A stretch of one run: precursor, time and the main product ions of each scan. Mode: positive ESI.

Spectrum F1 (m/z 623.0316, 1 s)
289.942=7
331.952=13
351.960=8
393.969=26
413.974=17
415.970=13
455.987=21
457.986=7
475.995=22
477.988=41
540.006=100
541.012=14
558.017=37
623.034=95

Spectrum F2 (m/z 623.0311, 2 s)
289.943=7
331.952=15
351.961=10
393.971=26
413.974=16
415.970=16
455.988=22
457.984=7
475.995=25
477.990=45
540.005=100
541.009=10
558.017=31
623.032=93

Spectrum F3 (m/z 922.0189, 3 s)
115.031=3
297.210=3
301.089=3
301.139=16
302.146=5
453.943=4
565.970=3
622.056=3
643.990=3
667.268=3
677.986=3
789.993=4
922.010=100

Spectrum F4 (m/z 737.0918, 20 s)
114.066=63
116.068=18
117.075=7
270.926=5
539.988=8
621.835=5
622.030=100
622.915=5
623.042=21
643.985=8

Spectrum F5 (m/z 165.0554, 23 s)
95.049=8
96.052=4
103.055=100
104.059=6
107.044=4
118.060=7
119.048=8
120.080=93
121.084=17
136.050=4
153.013=5

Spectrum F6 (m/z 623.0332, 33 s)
289.945=9
331.954=14
351.959=7
393.970=22
413.979=16
415.968=14
455.988=20
457.982=6
475.991=25
477.988=34
540.006=100
541.006=11
558.017=35
623.032=83

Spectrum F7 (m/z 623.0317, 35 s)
290.928=6
291.939=6
331.952=11
351.958=8
393.970=25
413.973=13
415.975=15
455.988=22
475.994=24
477.988=38
540.005=100
541.006=11
558.017=36
623.031=90

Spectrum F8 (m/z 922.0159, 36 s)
301.123=5
318.070=2
622.043=3
669.917=3
922.018=100

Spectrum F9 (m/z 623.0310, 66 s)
289.941=8
331.954=14
351.958=9
393.968=20
413.974=16
415.971=13
455.985=18
457.985=7
475.993=22
477.988=39
540.006=100
541.011=12
558.019=38
623.033=97

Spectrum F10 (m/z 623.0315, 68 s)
289.942=7
331.955=15
351.959=11
393.968=21
413.972=13
415.969=13
455.987=22
457.984=8
475.991=27
477.987=41
540.006=100
541.011=12
558.018=37
623.033=93

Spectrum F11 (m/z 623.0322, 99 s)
289.945=8
331.953=14
351.959=9
393.969=25
413.974=17
415.970=15
455.988=17
457.982=7
475.992=25
477.990=38
540.006=100
541.011=12
558.017=32
623.032=91

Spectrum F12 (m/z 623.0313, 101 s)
289.942=7
331.952=13
351.954=8
393.970=26
413.974=16
415.973=16
455.988=21
457.984=8
475.993=24
477.987=45
540.006=100
541.010=13
558.016=32
623.033=89

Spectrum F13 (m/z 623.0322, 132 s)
289.946=6
331.956=11
351.958=8
393.968=22
413.976=16
415.973=14
455.986=22
457.983=7
475.992=22
477.989=43
540.006=100
541.008=11
558.021=35
623.033=98

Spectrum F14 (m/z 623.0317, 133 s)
289.942=10
331.952=12
351.960=8
393.971=24
413.976=17
415.966=13
455.985=22
457.989=8
475.992=24
477.988=36
540.006=100
541.007=13
558.016=39
623.030=97

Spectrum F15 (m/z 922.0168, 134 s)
224.946=2
301.134=11
566.957=2
622.035=2
677.930=3
677.995=4
789.966=2
922.013=100

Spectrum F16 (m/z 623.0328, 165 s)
287.945=6
289.945=7
331.953=15
351.956=11
393.970=27
413.975=15
415.969=15
455.986=22
475.994=22
477.990=48
540.007=95
541.013=13
558.019=34
623.031=100

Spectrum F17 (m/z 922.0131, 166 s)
301.071=17
301.134=8
302.071=3
302.134=3
587.810=3
790.016=3
922.011=100

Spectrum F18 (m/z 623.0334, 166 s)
289.945=7
331.953=13
351.957=10
353.957=7
393.973=24
413.972=15
415.972=13
455.985=19
475.995=26
477.990=40
540.006=100
541.006=15
558.016=35
623.031=91

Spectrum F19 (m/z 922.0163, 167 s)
300.989=3
301.030=2
301.072=11
301.121=5
301.146=5
302.147=5
677.980=2
682.020=2
789.739=2
790.003=5
810.699=2
922.014=100

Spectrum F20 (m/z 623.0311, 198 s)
289.944=10
331.952=10
351.958=10
393.968=22
413.974=15
415.971=14
455.989=24
457.983=8
475.994=25
477.988=45
540.007=100
541.010=13
558.021=42
623.033=97

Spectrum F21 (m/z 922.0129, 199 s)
301.091=4
301.136=13
364.081=2
466.978=3
644.000=3
657.827=2
677.975=2
922.014=100

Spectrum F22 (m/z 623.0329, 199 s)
289.943=9
331.952=13
351.960=8
393.969=23
413.973=16
415.974=15
455.988=19
457.985=9
475.992=23
477.987=38
540.006=100
541.013=12
558.017=38
623.033=91

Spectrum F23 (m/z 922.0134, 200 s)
163.147=2
301.143=5
302.148=3
305.077=2
420.929=2
507.050=3
789.991=2
922.012=100

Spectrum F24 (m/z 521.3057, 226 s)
175.148=3
180.137=4
206.991=3
250.136=3
395.306=4
396.288=26
397.288=10
398.278=2
423.297=5
521.303=100

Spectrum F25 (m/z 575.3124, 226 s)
148.002=1
152.073=1
194.116=1
233.129=2
234.129=2
243.009=1
449.316=2
450.042=1
450.171=2
450.298=29
451.310=9
522.206=1
545.212=1
575.314=100

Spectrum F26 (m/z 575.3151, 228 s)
136.072=3
206.115=3
234.146=4
247.148=3
274.975=4
360.156=3
449.304=3
450.302=34
451.296=11
452.298=3
459.081=3
519.193=3
575.316=100

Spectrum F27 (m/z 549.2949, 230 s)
126.023=9
161.127=3
208.015=3
217.154=4
218.164=2
246.155=3
305.985=3
336.237=3
396.300=3
424.281=29
425.287=10
426.286=4
534.218=4
549.303=100

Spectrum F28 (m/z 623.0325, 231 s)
289.942=7
331.953=11
351.962=10
393.971=23
413.975=16
415.971=12
455.988=17
457.987=6
475.991=24
477.989=38
540.006=100
541.013=10
558.015=39
623.033=96

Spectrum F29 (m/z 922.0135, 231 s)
301.139=7
302.136=4
323.127=3
497.118=3
587.552=4
602.631=3
677.974=3
789.970=4
922.015=100

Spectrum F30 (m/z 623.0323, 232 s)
289.943=10
331.954=15
351.958=9
393.972=28
413.976=16
415.972=17
455.986=24
457.982=8
475.992=24
477.988=44
540.006=100
541.008=15
558.016=37
623.032=97

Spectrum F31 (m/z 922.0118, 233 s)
277.199=3
301.106=4
301.139=9
302.155=3
350.052=3
560.264=5
644.000=5
789.959=4
901.109=3
922.024=100

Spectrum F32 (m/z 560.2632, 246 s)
162.939=3
221.169=3
223.159=4
386.276=3
471.009=6
478.343=4
524.229=6
525.207=4
557.205=4
558.232=11
560.264=100

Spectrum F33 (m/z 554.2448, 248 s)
136.055=2
147.995=5
376.243=2
395.269=2
412.298=2
491.710=2
501.236=2
517.223=2
518.232=9
536.234=29
537.238=10
538.230=2
539.239=2
554.243=100

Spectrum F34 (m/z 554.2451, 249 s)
147.116=3
148.010=3
429.257=3
518.232=3
519.244=4
534.138=4
534.231=7
535.225=3
536.220=13
537.236=4
552.130=9
552.235=100
552.315=3
554.241=51

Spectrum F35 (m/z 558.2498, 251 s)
99.053=4
145.107=6
148.002=10
255.167=6
288.205=6
477.327=7
498.220=6
522.231=4
540.238=9
552.217=4
556.214=7
558.247=100

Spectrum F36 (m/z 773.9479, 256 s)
319.240=3
337.252=17
338.254=5
462.266=100
463.269=30
464.266=9
480.276=46
481.280=13
482.277=4
498.287=28
499.291=8
500.291=3
516.298=11
517.301=3

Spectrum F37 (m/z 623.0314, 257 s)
289.943=7
331.952=13
351.962=11
393.970=23
413.975=17
415.972=15
455.987=22
457.982=7
475.994=24
477.987=43
540.005=100
541.009=12
558.019=39
623.032=98

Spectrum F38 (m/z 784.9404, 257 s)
337.255=16
413.265=10
462.264=84
463.269=24
464.264=9
480.276=43
481.282=15
498.287=20
502.254=10
516.294=10
520.271=20
538.280=100
539.282=31
540.280=11

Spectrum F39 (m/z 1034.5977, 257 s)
337.250=12
338.255=4
462.265=100
463.269=33
464.267=10
480.276=50
481.280=17
482.276=5
498.287=32
499.289=11
500.288=3
516.297=12
517.300=4
1031.594=5

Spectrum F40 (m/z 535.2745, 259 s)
148.004=45
227.142=11
319.245=13
337.250=43
338.254=14
395.254=33
413.264=34
462.264=100
463.268=36
480.279=17
484.247=56
500.214=20
502.258=45
520.272=33

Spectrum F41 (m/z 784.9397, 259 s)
184.074=16
337.250=19
413.271=9
462.267=97
463.269=30
464.265=8
480.281=48
481.285=13
498.289=32
502.261=14
520.267=25
538.281=100
539.283=26
540.289=9

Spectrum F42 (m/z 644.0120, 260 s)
162.107=3
191.118=4
327.124=3
427.257=3
462.261=6
536.235=6
554.125=5
554.182=23
554.244=100
555.154=3
555.194=4
555.236=21
556.247=9
572.270=6

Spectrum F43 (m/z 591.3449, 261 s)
217.159=5
249.163=3
250.165=3
466.330=21
467.278=4
467.336=8
513.377=5
536.251=3
554.232=4
560.265=10
572.219=4
572.268=4
589.323=4
591.344=100

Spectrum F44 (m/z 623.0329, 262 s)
331.950=13
351.958=9
373.966=6
393.969=27
413.975=18
415.971=16
455.985=22
457.984=7
475.992=22
477.988=42
540.005=100
541.010=12
558.013=37
623.033=89

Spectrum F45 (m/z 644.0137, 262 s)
147.999=8
462.261=6
526.221=5
554.116=7
554.245=100
555.197=6
555.259=18
556.209=5
556.249=10
560.276=5
572.256=13
573.274=5
603.329=8
644.022=7

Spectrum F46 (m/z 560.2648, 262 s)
142.946=3
148.006=2
161.133=3
244.029=3
337.241=4
524.209=3
524.240=3
536.236=3
537.247=3
554.250=3
555.248=3
556.243=3
558.246=7
560.260=100

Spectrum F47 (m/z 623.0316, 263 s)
331.949=12
351.958=10
353.956=7
393.970=21
413.976=14
415.969=13
455.987=17
457.987=7
475.994=22
477.990=37
540.008=100
541.003=11
558.016=30
623.030=84

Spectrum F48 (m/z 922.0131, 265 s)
110.056=3
129.109=2
301.136=13
454.938=3
521.209=3
554.249=4
560.235=5
560.270=10
561.276=3
562.269=4
683.716=2
789.983=3
904.390=2
922.013=100

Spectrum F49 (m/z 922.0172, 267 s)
228.147=3
301.149=3
302.143=4
560.196=3
560.260=12
561.285=3
576.260=3
629.159=3
636.227=3
670.159=3
677.975=7
694.174=3
789.987=8
922.019=100

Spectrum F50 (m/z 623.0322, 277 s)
289.944=7
331.953=10
351.957=7
393.972=20
413.976=12
415.971=13
455.987=18
457.983=5
475.992=22
477.989=38
540.006=96
541.009=12
558.016=31
623.032=100

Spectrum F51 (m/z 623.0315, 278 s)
289.944=9
331.952=11
351.961=9
393.969=23
413.975=17
415.970=14
455.988=21
457.981=7
475.994=23
477.988=39
540.006=100
541.007=11
558.017=32
623.032=88

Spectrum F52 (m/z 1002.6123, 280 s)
339.267=3
464.281=100
465.284=33
466.282=10
482.292=13
483.295=5
500.302=3

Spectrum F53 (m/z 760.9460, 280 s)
201.163=4
339.268=4
464.282=100
465.282=35
466.278=10
482.292=14
483.293=5
486.265=25
487.263=8
504.274=31
505.271=8
522.285=68
523.287=19
524.291=7

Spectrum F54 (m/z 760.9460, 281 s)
464.281=100
465.284=27
466.284=10
482.292=14
483.287=4
486.263=25
487.263=7
488.271=3
504.276=28
505.278=10
506.278=3
522.285=61
523.290=16
524.288=7

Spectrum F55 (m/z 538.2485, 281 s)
148.007=1
155.083=1
502.173=1
502.229=7
503.219=2
504.199=1
504.240=1
520.234=20
521.246=5
522.246=2
526.269=1
529.223=1
536.244=1
538.251=100

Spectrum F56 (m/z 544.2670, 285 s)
126.025=2
131.083=2
159.093=1
199.137=1
370.203=1
413.310=3
524.234=2
526.251=6
527.217=2
537.219=1
541.235=2
542.200=2
542.257=4
544.271=100

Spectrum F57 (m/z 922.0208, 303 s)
301.139=5
302.110=4
414.232=3
678.027=3
922.015=100

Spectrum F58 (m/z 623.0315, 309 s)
289.942=8
331.953=13
351.956=11
393.971=30
413.977=14
415.974=16
455.983=20
457.986=7
475.995=26
477.989=47
540.006=100
541.008=15
558.016=40
623.033=93

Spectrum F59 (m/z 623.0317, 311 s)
289.941=7
331.952=11
351.960=8
393.970=22
413.977=14
415.974=14
455.984=19
475.992=25
477.987=41
478.987=6
540.006=97
541.005=12
558.017=35
623.032=100

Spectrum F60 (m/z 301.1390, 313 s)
102.084=37
240.168=36
241.097=28
258.242=31
258.269=28
266.973=30
284.263=33
284.295=100

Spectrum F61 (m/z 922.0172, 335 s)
301.146=16
302.136=7
541.920=6
622.704=7
703.438=5
731.076=5
808.576=5
922.012=100

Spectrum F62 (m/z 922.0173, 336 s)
134.994=8
142.948=5
301.109=8
301.142=8
528.709=6
577.917=5
674.120=5
922.015=100

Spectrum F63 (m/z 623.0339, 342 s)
331.952=14
351.957=11
393.973=24
413.980=16
415.970=14
455.988=23
457.982=8
475.994=24
477.990=43
478.988=7
540.006=100
541.007=12
558.014=31
623.033=81

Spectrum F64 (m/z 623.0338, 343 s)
289.944=8
331.954=12
351.953=11
393.970=21
413.977=18
415.971=16
455.988=20
475.994=24
477.922=7
477.989=35
540.006=100
541.003=11
558.018=33
623.031=93

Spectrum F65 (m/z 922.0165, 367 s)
164.903=7
301.133=18
302.121=5
315.073=5
391.894=5
521.126=5
644.021=6
677.141=5
717.031=5
867.120=5
922.015=100

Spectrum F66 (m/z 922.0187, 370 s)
134.993=6
281.098=5
301.146=16
502.901=5
517.015=6
678.004=8
922.023=100

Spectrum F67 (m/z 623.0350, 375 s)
289.943=10
331.956=14
351.961=8
393.967=22
413.971=12
415.972=14
455.987=19
457.983=7
475.991=22
477.989=36
540.006=100
541.002=14
558.021=28
623.035=75

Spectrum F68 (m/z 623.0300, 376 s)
289.941=9
331.949=13
351.959=16
393.969=30
413.977=12
415.974=15
455.994=21
457.989=8
475.992=23
477.986=35
540.006=100
541.013=11
558.020=38
623.029=79

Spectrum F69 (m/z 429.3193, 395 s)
97.058=5
125.004=5
282.913=4
304.168=4
371.178=7
414.294=5
429.315=100

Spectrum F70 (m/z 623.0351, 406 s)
331.955=14
351.962=8
373.963=9
393.971=23
395.969=8
413.975=13
415.968=15
455.989=23
475.989=28
477.988=41
540.003=100
541.011=12
558.013=29
623.032=96

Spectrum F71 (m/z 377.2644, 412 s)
105.071=12
149.082=7
161.132=6
171.116=10
175.141=7
195.114=6
199.146=8
203.164=7
243.214=11
319.200=9
337.188=14
337.215=19
356.215=8
377.261=100

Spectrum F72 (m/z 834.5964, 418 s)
124.999=7
146.981=53
164.993=5
184.073=100
239.089=7
629.548=11
630.555=4
631.566=4
651.533=30
652.523=10
653.480=4
775.527=20
776.544=9
834.592=20

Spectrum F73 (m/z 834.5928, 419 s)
146.981=34
184.073=100
207.999=7
629.537=7
630.531=6
651.365=3
651.537=26
652.534=11
653.555=3
775.356=5
775.529=18
776.536=6
777.539=3
834.592=10

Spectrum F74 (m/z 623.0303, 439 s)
289.948=8
331.937=8
351.962=11
393.965=32
413.979=17
415.971=24
455.989=25
457.990=13
475.996=30
477.988=40
540.004=99
541.014=10
558.018=40
623.033=100

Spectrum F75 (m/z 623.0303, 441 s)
331.950=9
351.957=12
353.956=7
393.969=19
413.975=23
415.971=18
455.988=26
475.990=13
477.987=43
539.907=7
540.005=100
541.003=13
558.016=33
623.031=79

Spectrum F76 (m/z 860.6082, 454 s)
146.981=100
184.074=12
207.983=11
282.997=8
603.500=10
603.555=6
655.555=6
656.571=7
677.547=36
678.539=19
801.544=40
802.503=7
802.553=13
860.619=35

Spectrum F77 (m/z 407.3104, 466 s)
124.993=13
133.106=6
134.992=10
184.072=100
185.082=6
185.984=6
220.882=6
264.265=35
265.278=7

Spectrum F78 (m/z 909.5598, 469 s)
146.985=7
184.077=7
282.969=10
283.019=100
284.016=11
286.990=13
301.037=7
305.978=7
341.304=16
627.539=10
628.546=11
649.501=16
782.556=7
909.561=19

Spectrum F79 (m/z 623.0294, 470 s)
289.941=11
331.952=10
353.955=10
393.969=15
413.973=17
415.971=14
455.985=22
457.976=10
475.993=23
477.984=42
540.005=96
541.002=16
558.017=26
623.030=100

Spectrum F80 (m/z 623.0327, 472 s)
289.942=14
331.951=11
351.963=11
393.969=25
413.974=13
415.971=16
455.986=18
457.978=10
475.983=18
477.993=41
540.005=100
541.002=20
558.017=34
623.029=84

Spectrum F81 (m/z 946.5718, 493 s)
146.980=61
336.917=10
605.550=14
606.543=9
627.535=23
628.540=10
749.513=11
751.527=35
752.531=27
808.578=29
809.596=9
810.594=100
811.591=35
812.599=19

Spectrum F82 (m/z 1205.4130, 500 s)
146.984=7
184.072=22
796.578=9
808.580=17
809.605=8
810.479=6
810.595=100
811.609=33
812.623=12
834.581=7
835.608=7
835.641=8
878.522=8
878.587=7

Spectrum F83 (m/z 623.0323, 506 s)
254.936=10
290.934=9
351.967=10
393.967=24
413.988=19
415.971=12
455.984=24
475.984=22
477.983=41
539.921=11
540.001=100
541.012=16
558.016=45
623.030=95

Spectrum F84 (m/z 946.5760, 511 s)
146.982=51
603.523=11
605.561=17
627.469=16
627.532=39
628.540=26
749.514=17
751.528=53
752.514=17
808.568=15
809.575=12
810.606=100
811.603=55
812.612=20

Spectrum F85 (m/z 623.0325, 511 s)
291.938=12
331.956=17
351.958=13
393.970=21
413.967=12
415.970=12
456.001=15
475.973=14
475.997=15
477.988=41
540.003=100
541.006=14
558.021=36
623.025=73

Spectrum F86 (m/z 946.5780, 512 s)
146.982=100
200.949=10
226.948=8
605.542=12
627.490=13
627.539=40
628.535=19
751.522=68
752.532=25
808.561=11
809.592=14
810.599=89
811.601=51
812.596=17

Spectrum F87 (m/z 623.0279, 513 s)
331.952=13
351.960=10
373.951=8
393.965=20
413.979=12
415.973=10
455.981=14
475.987=26
477.986=58
539.917=9
540.006=83
541.003=13
558.009=34
623.032=100

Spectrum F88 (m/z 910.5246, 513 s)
146.978=12
206.052=8
226.952=8
282.973=12
283.019=76
284.027=10
303.986=8
305.979=100
306.984=11
463.211=7
605.542=7
627.527=9
810.610=19
811.603=11

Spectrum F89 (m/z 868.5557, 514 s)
146.982=100
200.952=25
226.939=10
605.521=17
605.563=12
627.520=22
751.496=32
751.539=25
752.536=26
797.573=14
810.594=71
811.570=18
811.607=25
812.608=12

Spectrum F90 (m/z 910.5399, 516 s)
146.986=23
226.954=12
282.970=13
283.017=100
286.978=12
303.982=9
305.981=78
306.980=20
627.540=13
628.529=10
629.532=9
650.501=9
810.604=25
811.613=14

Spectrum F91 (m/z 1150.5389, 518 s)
540.896=9
627.546=9
751.519=19
808.570=17
809.610=8
810.492=13
810.603=100
811.453=9
811.506=11
811.593=46
812.613=21
813.588=7
822.598=7
878.574=10

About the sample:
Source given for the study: animalia
Acquired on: maXis
Preparation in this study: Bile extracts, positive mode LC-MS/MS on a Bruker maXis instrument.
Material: bile
Method: positive mode LC-MS/MS, maXis
Study: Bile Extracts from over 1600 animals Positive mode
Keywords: Bile Acids, Animals, Bile Salts
